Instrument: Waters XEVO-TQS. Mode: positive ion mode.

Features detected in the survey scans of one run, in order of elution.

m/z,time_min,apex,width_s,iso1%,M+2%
808.127,5.25,7.4e6,8,-,-
337.116,5.25,7.2e6,18,-,-
808.511,5.25,7.2e6,8,-,-
781.239,5.25,7.0e6,16,-,-
764.530,5.25,6.8e6,22,-,-
808.447,5.25,6.8e6,10,-,-
807.999,5.25,5.9e6,20,-,-
337.372,5.25,5.8e6,14,-,-
805.886,5.25,5.5e6,16,-,-
808.703,5.25,5.4e6,12,-,-
782.071,5.28,1.4e7,22,-,-
807.166,5.28,1.3e7,18,-,-
783.992,5.28,1.1e7,20,-,-
807.423,5.28,1.1e7,14,-,-
807.359,5.28,1.0e7,20,-,-
806.782,5.28,1.0e7,22,-,-
74.187,5.28,9.1e6,10,-,-
807.487,5.28,8.9e6,18,-,-
765.106,5.28,8.9e6,20,-,-
784.056,5.28,8.8e6,22,-,-
73.995,5.28,8.4e6,10,-,-
236.587,5.28,8.3e6,10,-,-
178.444,5.28,7.9e6,10,-,-
764.850,5.28,7.8e6,20,-,-
73.867,5.28,7.8e6,10,-,-
784.376,5.28,7.4e6,22,-,-
177.803,5.28,7.4e6,55,-,-
765.170,5.28,6.8e6,22,-,-
280.706,5.28,6.4e6,14,-,-
765.363,5.28,6.4e6,14,-,-
764.786,5.28,6.1e6,18,-,-
783.416,5.32,1.3e7,22,-,-
807.103,5.32,1.3e7,20,-,-
783.544,5.32,1.0e7,20,-,-
178.188,5.32,1.0e7,65,-,-
74.251,5.32,9.3e6,37,-,-
73.739,5.32,9.0e6,10,-,-
764.274,5.32,8.6e6,20,-,-
784.632,5.32,7.9e6,10,-,-
74.315,5.32,7.7e6,10,-,-
764.722,5.32,7.3e6,27,-,-
766.067,5.32,6.8e6,12,-,-
194.133,5.32,5.1e6,14,-,-
766.259,5.35,6.8e6,14,-,-
294.985,5.39,3.0e7,12,-,-
294.921,5.39,2.8e7,14,-,-
294.857,5.39,2.7e7,12,-,-
295.305,5.39,2.4e7,16,-,-
295.177,5.39,2.4e7,14,-,-
295.049,5.39,2.4e7,16,-,-
294.792,5.39,2.2e7,16,-,-
295.241,5.39,2.2e7,14,-,-
294.729,5.39,2.1e7,16,-,-
295.113,5.39,2.0e7,16,-,-
295.369,5.39,2.0e7,18,-,-
295.497,5.39,1.8e7,22,-,-
294.600,5.39,1.6e7,12,-,-
295.433,5.39,1.6e7,24,-,-
295.561,5.39,1.1e7,27,-,-
278.785,5.42,6.4e7,424,-,-
278.721,5.42,6.0e7,355,-,-
235.819,5.42,4.4e7,67,-,-
235.435,5.42,3.5e7,45,-,-
235.499,5.42,3.2e7,49,-,-
235.371,5.42,2.4e7,39,-,-
294.664,5.42,1.7e7,14,-,-
237.676,5.42,1.2e7,47,-,-
237.548,5.42,1.2e7,49,-,-
237.484,5.42,1.0e7,73,-,-
764.146,5.42,1.0e7,24,-,-
235.307,5.42,9.4e6,69,-,-
764.210,5.42,9.0e6,22,-,-
764.914,5.42,7.1e6,18,-,-
233.962,5.45,5.3e7,47,-,-
233.706,5.45,5.2e7,43,-,-
233.834,5.45,5.2e7,45,-,-
233.898,5.45,5.1e7,47,-,-
234.090,5.45,5.0e7,47,-,-
234.026,5.45,4.9e7,45,-,-
233.578,5.45,4.9e7,45,-,-
235.691,5.45,4.7e7,49,-,-
236.075,5.45,4.7e7,67,-,-
235.883,5.45,4.7e7,65,-,-
233.642,5.45,4.6e7,45,-,-
235.755,5.45,4.5e7,61,-,-
236.139,5.45,4.3e7,71,-,-
235.563,5.45,4.0e7,45,-,-
236.203,5.45,4.0e7,67,-,-
234.218,5.45,3.9e7,55,-,-
233.514,5.45,3.9e7,45,-,-
233.450,5.45,3.7e7,41,-,-
233.386,5.45,2.9e7,39,-,-
233.322,5.45,1.5e7,24,-,-
237.868,5.45,1.3e7,41,-,-
238.060,5.45,1.3e7,61,-,-
237.804,5.45,1.3e7,51,-,-
238.124,5.45,1.3e7,65,-,-
237.996,5.45,1.2e7,53,-,-
764.402,5.45,1.1e7,27,-,-
237.740,5.45,1.1e7,67,-,-
237.612,5.45,1.1e7,61,-,-
764.338,5.45,1.0e7,20,-,-
764.466,5.45,8.4e6,35,-,-
764.658,5.45,7.9e6,20,-,-
324.374,5.45,7.0e6,12,-,-
233.770,5.49,5.2e7,47,-,-
235.947,5.49,5.0e7,49,-,-
235.627,5.49,4.3e7,47,-,-
237.932,5.49,1.3e7,53,-,-
218.978,5.49,1.2e7,8,-,-
764.082,5.49,9.1e6,20,-,-
322.966,5.49,7.5e6,35,-,-
322.902,5.49,7.1e6,14,-,-
149.179,5.52,1.1e7,27,-,-
325.079,5.52,1.1e7,33,-,-
237.420,5.52,9.6e6,43,-,-
325.207,5.52,7.8e6,31,-,-
322.646,5.52,7.5e6,16,-,-
323.030,5.52,6.6e6,27,-,-
148.923,5.56,1.4e7,33,-,-
149.307,5.56,1.0e7,14,-,-
148.666,5.56,9.4e6,22,-,-
322.838,5.56,8.2e6,43,-,-
322.774,5.56,7.1e6,27,-,-
145.465,5.59,7.8e7,16,-,-
236.267,5.59,4.0e7,61,-,-
236.395,5.59,2.3e7,43,-,-
144.248,5.59,1.9e7,20,-,-
145.849,5.59,1.9e7,33,-,-
144.184,5.59,1.5e7,10,-,-
148.730,5.59,1.3e7,20,-,-
148.987,5.59,1.3e7,16,-,-
324.695,5.59,1.2e7,41,-,-
178.252,5.59,1.1e7,90,-,-
324.887,5.59,1.1e7,20,-,-
324.759,5.59,1.0e7,41,-,-
324.951,5.59,1.0e7,20,-,-
238.252,5.59,9.8e6,63,-,-
325.143,5.59,9.6e6,20,-,-
177.803,5.59,9.2e6,37,-,-
324.630,5.59,9.2e6,27,-,-
324.823,5.59,9.1e6,51,-,-
178.060,5.59,9.0e6,104,-,-
237.356,5.59,8.8e6,35,-,-
178.380,5.59,8.3e6,57,-,-
325.271,5.59,8.1e6,45,-,-
324.502,5.59,8.0e6,22,-,-
324.566,5.59,7.6e6,49,-,-
324.438,5.59,7.4e6,29,-,-
177.739,5.59,7.4e6,77,-,-
322.710,5.59,7.0e6,35,-,-
238.380,5.59,7.0e6,43,-,-
323.158,5.59,6.5e6,22,-,-
234.987,5.59,6.3e6,33,-,-
178.444,5.59,6.3e6,12,-,-
323.286,5.59,6.0e6,12,-,-
236.716,5.59,5.7e6,24,-,-
228.199,5.62,1.3e8,8,-,-
228.263,5.62,1.3e8,8,-,-
228.071,5.62,1.3e8,8,-,-
228.455,5.62,1.3e8,8,-,-
228.135,5.62,1.3e8,8,-,-
228.391,5.62,1.3e8,8,-,-
228.327,5.62,1.3e8,8,-,-
228.007,5.62,1.3e8,8,-,-
227.943,5.62,1.3e8,8,-,-
227.879,5.62,1.3e8,8,-,-
228.519,5.62,1.3e8,8,-,-
228.583,5.62,1.2e8,8,-,-
227.815,5.62,1.2e8,8,-,-
250.291,5.62,1.2e8,8,-,-
249.970,5.62,1.2e8,8,-,-
250.162,5.62,1.1e8,8,-,-
250.355,5.62,1.1e8,8,-,-
250.227,5.62,1.1e8,8,-,-
227.751,5.62,1.1e8,8,-,-
250.034,5.62,1.1e8,8,-,-
250.098,5.62,1.1e8,8,-,-
249.906,5.62,1.1e8,8,-,-
228.647,5.62,1.1e8,8,-,-
250.419,5.62,1.0e8,8,-,-
250.547,5.62,1.0e8,8,-,-
250.483,5.62,1.0e8,8,-,-
249.842,5.62,9.7e7,8,-,-
227.687,5.62,9.4e7,8,-,-
250.611,5.62,9.0e7,8,-,-
228.711,5.62,8.9e7,8,-,-
249.778,5.62,8.8e7,8,-,-
249.714,5.62,7.6e7,8,-,-
250.675,5.62,7.0e7,8,-,-
228.775,5.62,6.7e7,8,-,-
234.154,5.62,4.7e7,49,-,-
249.650,5.62,4.7e7,8,-,-
227.623,5.62,4.3e7,8,-,-
229.160,5.62,4.2e7,10,-,-
228.839,5.62,4.2e7,8,-,-
229.224,5.62,4.1e7,8,-,-
229.032,5.62,4.1e7,6,-,-
250.739,5.62,4.1e7,8,-,-
229.288,5.62,3.9e7,10,-,-
229.096,5.62,3.9e7,6,-,-
228.967,5.62,3.8e7,6,-,-
234.282,5.62,3.7e7,53,-,-
175.306,5.62,3.6e7,10,-,-
211.294,5.62,3.6e7,8,-,-
229.352,5.62,3.5e7,8,-,-
211.166,5.62,3.4e7,8,-,-
229.544,5.62,3.4e7,6,-,-
175.242,5.62,3.4e7,8,-,-
228.903,5.62,3.3e7,6,-,-
210.974,5.62,3.3e7,6,-,-
211.038,5.62,3.3e7,8,-,-
175.114,5.62,3.2e7,10,-,-
250.803,5.62,3.2e7,6,-,-
211.102,5.62,3.1e7,8,-,-
234.346,5.62,3.1e7,51,-,-
211.230,5.62,3.1e7,6,-,-
175.178,5.62,3.0e7,8,-,-
229.480,5.62,2.9e7,6,-,-
211.358,5.62,2.9e7,6,-,-
144.312,5.62,2.7e7,16,-,-
210.910,5.62,2.7e7,14,-,-
193.300,5.62,2.5e7,6,-,-
193.108,5.62,2.4e7,8,-,-
147.514,5.62,2.3e7,14,-,-
193.172,5.62,2.3e7,8,-,-
234.410,5.62,2.2e7,51,-,-
193.044,5.62,2.1e7,8,-,-
193.236,5.62,2.1e7,8,-,-
192.980,5.62,2.1e7,6,-,-
251.123,5.62,2.1e7,12,-,-
192.916,5.62,2.0e7,8,-,-
227.559,5.62,1.9e7,6,-,-
251.251,5.62,1.9e7,10,-,-
266.171,5.62,1.5e7,8,-,-
266.042,5.62,1.4e7,8,-,-
266.107,5.62,1.4e7,6,-,-
266.235,5.62,1.4e7,12,-,-
234.474,5.62,1.2e7,33,-,-
265.914,5.62,1.2e7,8,-,-
234.538,5.62,1.1e7,29,-,-
325.015,5.62,1.1e7,55,-,-
238.188,5.62,1.0e7,67,-,-
265.786,5.62,8.8e6,12,-,-
293.704,5.62,8.6e6,12,-,-
235.115,5.62,7.6e6,43,-,-
327.064,5.62,7.1e6,20,-,-
326.743,5.62,6.9e6,14,-,-
326.679,5.62,6.4e6,12,-,-
148.346,5.62,6.1e6,12,-,-
227.303,5.62,5.9e6,12,-,-
147.450,5.66,4.2e7,16,-,-
145.529,5.66,3.7e7,18,-,-
236.331,5.66,3.3e7,59,-,-
236.459,5.66,1.7e7,37,-,-
293.128,5.66,1.5e7,45,-,-
293.000,5.66,1.3e7,43,-,-
292.872,5.66,1.2e7,43,-,-
292.808,5.66,1.0e7,55,-,-
147.578,5.66,1.0e7,18,-,-
293.576,5.66,1.0e7,18,-,-
73.995,5.66,9.9e6,22,-,-
177.996,5.66,9.3e6,106,-,-
293.640,5.66,8.0e6,33,-,-
180.173,5.66,7.5e6,14,-,-
236.011,5.69,5.2e7,69,-,-
280.578,5.69,1.1e7,108,-,-
178.124,5.69,8.8e6,90,-,-
236.587,5.69,8.2e6,33,-,-
235.243,5.69,7.3e6,37,-,-
279.297,5.73,7.5e7,463,-,-
279.169,5.73,7.3e7,469,-,-
278.849,5.73,7.1e7,461,-,-
149.051,5.73,1.5e7,16,-,-
149.243,5.73,1.1e7,16,-,-
292.936,5.76,1.6e7,37,-,-
293.192,5.76,1.6e7,37,-,-
293.384,5.76,1.2e7,55,-,-
293.320,5.76,1.1e7,67,-,-
292.744,5.76,1.1e7,49,-,-
293.512,5.76,9.1e6,55,-,-
292.680,5.76,8.9e6,41,-,-
271.229,5.76,5.9e6,14,-,-
293.256,5.79,1.5e7,41,-,-
293.064,5.79,1.3e7,47,-,-
293.448,5.79,1.0e7,43,-,-
265.146,5.79,7.3e6,12,-,-
329.048,5.83,3.0e7,6,-,-
309.071,5.83,1.9e7,10,-,-
301.260,5.83,1.8e7,6,-,-
309.199,5.83,1.8e7,8,-,-
309.007,5.83,1.8e7,6,-,-
309.135,5.83,1.8e7,10,-,-
308.879,5.83,1.7e7,8,-,-
301.132,5.83,1.7e7,6,-,-
309.391,5.83,1.6e7,12,-,-
309.263,5.83,1.6e7,12,-,-
309.327,5.83,1.5e7,12,-,-
308.943,5.83,1.4e7,10,-,-
308.687,5.83,1.4e7,8,-,-
308.815,5.83,1.3e7,10,-,-
309.519,5.83,1.1e7,10,-,-
309.455,5.83,1.0e7,14,-,-
265.210,5.83,8.4e6,12,-,-
265.082,5.83,7.2e6,10,-,-
125.740,5.83,7.1e6,12,-,-
265.018,5.83,7.0e6,8,-,-
122.987,5.86,4.9e6,20,-,-
172.104,5.90,1.8e7,6,-,-
99.612,5.90,6.9e6,37,-,-
234.859,5.90,5.5e6,16,-,-
236.844,5.90,5.0e6,14,-,-
279.105,5.93,7.9e7,455,-,-
279.041,5.93,7.8e7,465,-,-
278.913,5.93,7.7e7,351,-,-
278.977,5.93,7.7e7,461,-,-
279.233,5.93,7.6e7,461,-,-
279.361,5.93,6.9e7,449,-,-
216.929,5.93,6.1e6,22,-,-
217.057,5.93,5.5e6,22,-,-
217.185,5.93,5.4e6,20,-,-
216.737,5.93,4.5e6,18,-,-
279.425,5.96,5.8e7,349,-,-
193.941,5.96,3.5e7,6,-,-
193.812,5.96,3.4e7,12,-,-
194.133,5.96,3.3e7,8,-,-
194.069,5.96,3.3e7,12,-,-
194.261,5.96,3.3e7,8,-,-
194.389,5.96,3.2e7,14,-,-
194.197,5.96,3.2e7,8,-,-
194.325,5.96,3.1e7,12,-,-
278.465,5.96,1.1e7,88,-,-
148.218,5.96,8.4e6,49,-,-
171.144,5.96,7.8e6,24,-,-
359.846,5.96,4.7e6,8,-,-
145.529,6.00,3.5e7,20,-,-
146.361,6.00,3.2e7,22,-,-
100.380,6.00,1.5e7,16,-,-
99.804,6.00,1.3e7,41,-,-
99.868,6.00,1.3e7,61,-,-
361.383,6.00,1.3e7,16,-,-
100.252,6.00,1.3e7,41,-,-
74.187,6.00,1.1e7,16,-,-
147.578,6.00,1.1e7,14,-,-
99.676,6.00,9.9e6,59,-,-
147.834,6.00,9.5e6,57,-,-
182.030,6.00,7.7e6,22,-,-
73.675,6.00,7.5e6,33,-,-
56.191,6.00,7.4e6,10,-,-
56.255,6.00,7.4e6,8,-,-
182.222,6.00,7.4e6,35,-,-
182.158,6.00,6.3e6,12,-,-
216.865,6.00,5.3e6,10,-,-
147.450,6.03,4.6e7,18,-,-
144.312,6.03,3.0e7,16,-,-
146.297,6.03,2.7e7,16,-,-
147.514,6.03,2.2e7,18,-,-
146.233,6.03,2.2e7,27,-,-
145.593,6.03,2.2e7,20,-,-
144.248,6.03,2.1e7,12,-,-
145.657,6.03,2.1e7,24,-,-
146.169,6.03,2.1e7,24,-,-
359.398,6.03,2.0e7,18,-,-
146.041,6.03,2.0e7,57,-,-
145.977,6.03,1.9e7,61,-,-
179.789,6.03,1.8e7,12,-,-
179.725,6.03,1.8e7,14,-,-
100.188,6.03,1.7e7,45,-,-
208.220,6.03,1.6e7,12,-,-
99.932,6.03,1.6e7,20,-,-
208.156,6.03,1.6e7,14,-,-
207.900,6.03,1.5e7,12,-,-
207.964,6.03,1.5e7,12,-,-
180.429,6.03,1.4e7,10,-,-
100.060,6.03,1.4e7,45,-,-
179.660,6.03,1.3e7,10,-,-
74.059,6.03,1.2e7,12,-,-
99.740,6.03,1.2e7,49,-,-
73.803,6.03,1.1e7,16,-,-
148.090,6.03,1.1e7,24,-,-
73.867,6.03,1.1e7,16,-,-
73.931,6.03,1.0e7,16,-,-
74.251,6.03,1.0e7,16,-,-
147.770,6.03,1.0e7,57,-,-
147.642,6.03,9.9e6,18,-,-
177.931,6.03,9.8e6,82,-,-
74.315,6.03,9.5e6,33,-,-
361.447,6.03,9.2e6,33,-,-
74.379,6.03,8.4e6,18,-,-
178.444,6.03,7.9e6,14,-,-
171.336,6.03,7.5e6,29,-,-
55.999,6.03,7.3e6,8,-,-
359.782,6.03,6.5e6,14,-,-
182.094,6.03,6.4e6,33,-,-
146.105,6.07,2.5e7,27,-,-
180.365,6.07,2.1e7,12,-,-
145.913,6.07,2.1e7,59,-,-
179.981,6.07,2.1e7,10,-,-
179.853,6.07,2.0e7,10,-,-
145.721,6.07,2.0e7,27,-,-
